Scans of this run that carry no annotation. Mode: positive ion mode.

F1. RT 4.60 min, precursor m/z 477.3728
201.0462 7%
209.9126 8%
216.1200 8%
224.0652 7%
247.1225 7%
248.9217 5%
249.1478 9%
249.1698 9%
250.1289 10%
250.1774 100%
251.1088 7%
251.1340 11%
251.1816 21%
252.1766 8%
253.1028 11%
274.0201 7%
282.9006 9%
284.9228 6%
311.0374 7%
323.2721 5%
371.8298 10%
404.1616 8%

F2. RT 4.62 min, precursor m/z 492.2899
154.0978 28%
163.1102 33%
205.0761 22%
205.1473 22%
206.0063 17%
209.1202 22%
238.1201 27%
250.1828 32%
265.1708 22%
268.1830 34%
280.9955 22%
300.2097 31%
304.0393 22%
324.8698 24%
332.8606 34%
343.2106 100%
344.1988 20%
345.1877 27%
353.0116 24%
367.9673 28%
411.8639 24%
451.3279 18%

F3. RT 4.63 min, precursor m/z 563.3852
226.9761 61%
248.8460 66%
248.9371 63%
272.2403 66%
301.1759 68%
322.8282 71%
337.1078 71%
344.6516 63%
371.2233 77%
373.2046 86%
378.8044 65%
415.7260 60%
430.3682 61%
431.2274 71%
438.1238 74%
443.0827 100%
463.2528 63%
487.3055 61%
487.3982 65%
494.1308 71%
525.1836 66%
544.1153 68%

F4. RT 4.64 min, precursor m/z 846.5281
54.0575 19%
98.0956 52%
101.0201 50%
116.0721 34%
129.0555 69%
140.1035 24%
158.1129 30%
171.0668 25%
199.1119 19%
227.9336 24%
241.1033 30%
286.1679 100%
287.1695 51%
392.8246 18%
440.9570 23%
472.8979 24%
583.9892 21%
594.5115 24%
762.3286 20%
807.3363 22%
807.9866 51%
843.4427 22%

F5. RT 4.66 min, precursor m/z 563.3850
117.0231 55%
182.0833 54%
200.1580 57%
250.1737 59%
260.9839 58%
268.1803 52%
326.8817 55%
331.2119 55%
337.0845 58%
337.1553 58%
351.7375 54%
384.3483 61%
403.4573 60%
442.0695 69%
447.1010 60%
470.9567 57%
471.8296 52%
505.3292 100%
526.2651 66%
545.1605 59%
557.8876 63%
561.5226 57%

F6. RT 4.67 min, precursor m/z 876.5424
74.1017 13%
101.0254 44%
104.1323 9%
129.0543 18%
140.1059 9%
146.9776 10%
158.1216 10%
196.2382 10%
250.1774 10%
277.9411 11%
286.1632 100%
287.1701 11%
452.8935 9%
506.0721 11%
532.8512 11%
587.0811 9%
658.2442 10%
663.2219 10%
700.7549 10%
772.6226 11%
806.3809 13%
850.7647 10%

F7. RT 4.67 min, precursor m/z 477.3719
140.9884 17%
156.0905 14%
202.0632 15%
204.9934 24%
233.1281 24%
244.8062 16%
249.1476 20%
250.1776 100%
251.1833 47%
252.1788 17%
254.8915 14%
271.8628 14%
276.1423 19%
284.9426 14%
286.1702 17%
291.2427 16%
324.8482 17%
327.8684 14%
372.2325 14%
372.9702 15%
379.8355 14%
417.1964 16%

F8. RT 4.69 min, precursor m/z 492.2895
109.0448 16%
113.0634 7%
122.0693 10%
144.0822 7%
146.0598 8%
147.0642 15%
170.0533 8%
176.1384 7%
195.0329 9%
243.1021 8%
268.1837 8%
272.8254 7%
288.1518 7%
289.0394 7%
293.3390 8%
300.3133 7%
315.0163 7%
324.2354 7%
328.1723 7%
343.1974 100%
343.2364 8%
344.2051 33%

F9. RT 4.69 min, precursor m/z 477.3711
110.0950 20%
150.9981 25%
176.8656 21%
183.0676 31%
194.8968 26%
228.0781 24%
243.1029 25%
248.1215 21%
250.1755 100%
251.1813 23%
252.1190 29%
284.1505 27%
285.1377 22%
309.3757 28%
313.1222 25%
323.8305 23%
324.8233 17%
393.0083 24%
397.9557 29%
429.2916 18%
430.2819 21%
475.2869 34%

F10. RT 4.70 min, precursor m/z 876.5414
98.0951 34%
107.9628 38%
171.0618 42%
207.9104 38%
215.1175 28%
273.0029 49%
286.1655 100%
304.8833 29%
378.8822 43%
392.8781 41%
400.9191 28%
430.8683 28%
511.0095 34%
518.7817 30%
576.0807 29%
596.8630 46%
628.2031 34%
647.9806 43%
692.5187 40%
692.8382 29%
704.8921 36%
808.0157 34%

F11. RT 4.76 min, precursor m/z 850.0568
107.9650 27%
107.9794 42%
165.0069 27%
175.9906 25%
236.9577 30%
251.9958 25%
338.9488 25%
433.0649 32%
508.7940 26%
524.7373 29%
543.4012 26%
543.9489 30%
545.7932 29%
581.8995 29%
583.9562 26%
634.2487 32%
661.1843 27%
676.0259 31%
720.0430 29%
805.4947 26%
807.9889 100%
809.0150 31%

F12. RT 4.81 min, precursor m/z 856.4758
198.9068 21%
280.1152 18%
281.1187 20%
281.1421 21%
309.1618 23%
313.1253 34%
317.1956 20%
364.1971 20%
441.2768 22%
476.0972 27%
492.2741 20%
502.9202 19%
555.7692 20%
661.1166 22%
680.3609 21%
681.3912 19%
684.4391 19%
698.3778 27%
699.3788 19%
701.3500 20%
705.6998 25%
856.4661 100%

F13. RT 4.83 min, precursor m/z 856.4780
158.9657 18%
172.0340 17%
244.1715 16%
250.1666 16%
280.1047 15%
296.1270 18%
309.1586 17%
361.2636 25%
387.8643 17%
402.7702 16%
409.3112 17%
413.2546 20%
414.3396 19%
485.0812 17%
522.2961 17%
522.9832 16%
584.2957 15%
662.2078 17%
680.3638 16%
699.3722 17%
701.3718 20%
856.4716 100%

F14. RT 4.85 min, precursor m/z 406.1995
54.9185 18%
74.0693 17%
100.1141 100%
101.1158 22%
125.0537 18%
130.9301 18%
178.0771 56%
199.0251 17%
228.0992 19%
241.1012 34%
242.1063 23%
252.1013 21%
255.1129 27%
270.1103 18%
278.1030 18%
282.1084 19%
298.1377 18%
302.8988 20%
306.0870 18%
323.9094 18%
324.8342 19%
346.9985 19%

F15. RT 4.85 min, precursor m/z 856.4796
139.0714 30%
175.0361 33%
190.8036 27%
193.0922 28%
280.1169 22%
282.1512 25%
298.1238 24%
341.2721 29%
413.2751 33%
510.2412 27%
522.3079 26%
523.3260 25%
541.3201 27%
566.2982 40%
599.3636 24%
612.3018 26%
619.3207 22%
663.2534 23%
680.3157 23%
698.3709 100%
701.4038 25%
792.1296 24%

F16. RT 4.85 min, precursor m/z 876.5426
89.1112 7%
98.0948 10%
98.1109 8%
99.0060 8%
101.0212 19%
102.0269 19%
116.1100 16%
158.1197 26%
171.0670 7%
173.1296 9%
213.8176 12%
228.1292 8%
245.1149 8%
286.1650 100%
287.1781 7%
332.8644 9%
342.3539 7%
414.8545 7%
490.7747 8%
517.1467 8%
554.9680 7%
876.5405 8%

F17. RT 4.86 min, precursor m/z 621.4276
123.9810 5%
130.9984 10%
215.1234 8%
227.2823 8%
256.1166 10%
264.9539 7%
280.9223 7%
324.2175 8%
354.4005 7%
371.2390 8%
375.0336 7%
398.8933 6%
416.9895 8%
420.8553 9%
432.9738 11%
436.0646 6%
458.7578 10%
519.8931 6%
578.1799 8%
594.1288 7%
606.5393 7%
621.4185 100%

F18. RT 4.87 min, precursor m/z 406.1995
100.1132 100%
101.1175 11%
178.0794 15%
191.0883 12%
199.0320 27%
200.0271 10%
212.9626 11%
220.0854 23%
239.0905 15%
241.0980 28%
242.1112 28%
243.1046 11%
252.0965 18%
253.1004 27%
254.1052 18%
255.1113 14%
268.0890 12%
269.1339 12%
270.1014 28%
271.1096 19%
297.1275 33%
298.1311 15%

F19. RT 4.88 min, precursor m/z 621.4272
100.1139 87%
140.0762 85%
219.9932 57%
231.9111 82%
282.9036 100%
283.8953 60%
318.3097 67%
365.1435 73%
389.8773 62%
453.3043 57%
456.9898 67%
464.7489 83%
473.8375 57%
504.6581 58%
522.4459 58%
539.5519 77%
542.3206 58%
554.1752 55%
555.0469 63%
559.1291 60%
562.3102 90%
607.7596 63%

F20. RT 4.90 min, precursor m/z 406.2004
100.1128 100%
101.1165 4%
178.0778 19%
179.0831 5%
199.0303 5%
220.0900 4%
239.0877 5%
240.0922 4%
241.0992 12%
242.1085 8%
243.1081 4%
252.0915 9%
253.1011 15%
254.1074 18%
269.0951 6%
270.1045 5%
277.0792 4%
277.1032 4%
278.1107 4%
282.1046 5%
297.1273 12%
298.1315 6%

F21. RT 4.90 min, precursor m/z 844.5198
98.1226 11%
101.0242 27%
115.0763 9%
116.1125 9%
129.0543 39%
130.0582 9%
140.1043 7%
143.8933 7%
158.1176 17%
171.0661 8%
241.1041 7%
275.9636 8%
285.8267 7%
285.9008 9%
286.0186 7%
286.1650 100%
286.2677 7%
287.1679 12%
288.1719 7%
299.0795 7%
406.1983 7%
638.1080 7%

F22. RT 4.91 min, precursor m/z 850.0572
99.1029 56%
100.1119 42%
101.0215 48%
117.1113 39%
128.9471 50%
129.0573 49%
140.1082 40%
215.1377 53%
244.1060 48%
287.1677 98%
288.1682 44%
301.1896 41%
359.9442 58%
406.1830 40%
471.9331 40%
508.1290 50%
527.1144 42%
635.9443 41%
651.3380 44%
659.1684 41%
675.9647 48%
807.9899 100%

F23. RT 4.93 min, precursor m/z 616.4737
123.1204 34%
191.0537 96%
284.1001 89%
292.9197 81%
302.2028 81%
302.2789 32%
310.9108 83%
333.1693 77%
340.1844 83%
353.7262 100%
378.9014 68%
402.8100 51%
450.2419 55%
455.2092 66%
486.9283 49%
512.8015 72%
569.1225 26%
577.3423 70%
609.3998 47%

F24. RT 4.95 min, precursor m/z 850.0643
100.1145 16%
101.1162 18%
180.0960 8%
188.0997 8%
297.1176 9%
313.1855 7%
318.1360 8%
326.7739 8%
337.0276 7%
355.6904 7%
375.0411 8%
406.1914 100%
407.1951 20%
408.1871 32%
500.7539 8%
507.0533 8%
592.0298 7%
676.0048 8%
695.0032 8%
712.7339 9%
808.0041 23%
809.0001 8%

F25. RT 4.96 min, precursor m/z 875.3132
45.0592 15%
62.0113 13%
100.1125 84%
101.1142 18%
146.9849 12%
220.0583 13%
282.9071 18%
327.8397 14%
405.1823 16%
406.1863 100%
407.1855 34%
408.1890 57%
409.2668 16%
421.9541 12%
468.1125 30%
469.1042 12%
470.1206 33%
485.1426 19%
499.0941 13%
501.0301 13%
596.0560 12%
763.4394 16%

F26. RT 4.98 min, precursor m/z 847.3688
100.1170 28%
183.1051 11%
227.1530 9%
231.2115 12%
233.9767 11%
274.0988 10%
286.1621 17%
326.1659 15%
327.9692 12%
350.2161 12%
367.2306 11%
380.4562 12%
395.7468 13%
404.1090 13%
406.1928 100%
406.2607 11%
407.1969 45%
408.1912 61%
409.1873 11%
675.9266 10%
675.9783 14%
807.9874 22%

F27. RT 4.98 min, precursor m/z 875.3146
100.1128 100%
101.1161 13%
102.9980 14%
241.0990 17%
297.1242 13%
298.1440 13%
336.9104 12%
404.1664 11%
406.1906 51%
407.1773 12%
408.1883 27%
416.9279 16%
435.9310 13%
468.1146 37%
469.1195 20%
470.1052 18%
471.1231 14%
473.1058 10%
502.8355 13%
531.7581 11%
600.3342 14%
750.3687 11%

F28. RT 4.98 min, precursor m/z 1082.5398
100.1139 14%
120.9437 15%
192.9454 16%
248.7330 15%
280.0153 18%
297.1242 15%
333.1073 14%
337.0711 13%
399.8832 13%
406.1923 100%
406.2986 11%
407.1971 64%
408.1900 32%
409.1676 25%
409.2082 13%
414.8823 13%
524.3673 16%
538.9418 12%
781.9053 10%
845.3047 14%
976.5728 11%
1044.1272 11%

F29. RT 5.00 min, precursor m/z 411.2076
100.1130 100%
101.1155 17%
178.0781 15%
179.0822 8%
239.0802 9%
241.1024 18%
242.1060 8%
243.1129 8%
251.0453 5%
252.1001 6%
253.0990 7%
254.1055 20%
255.1111 16%
265.1030 5%
272.1134 5%
281.1051 9%
282.1209 6%
297.1274 12%
298.1324 6%
307.0639 6%
408.1924 31%
409.1965 16%

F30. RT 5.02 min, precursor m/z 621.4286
123.0784 53%
135.0012 36%
191.0647 42%
216.9223 50%
219.0675 38%
324.2030 33%
324.9955 34%
333.1294 48%
352.3352 32%
363.1082 29%
366.1448 37%
373.1779 56%
376.0594 37%
419.2520 34%
446.2726 31%
464.4791 27%
481.7818 42%
487.1876 40%
533.1364 46%
535.2938 43%
598.9507 50%
619.4059 100%

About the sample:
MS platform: maXis
Dose: 10 µM
Run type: standard
Extract: methanol
Dataset: NIH Pharmacologically Active Library
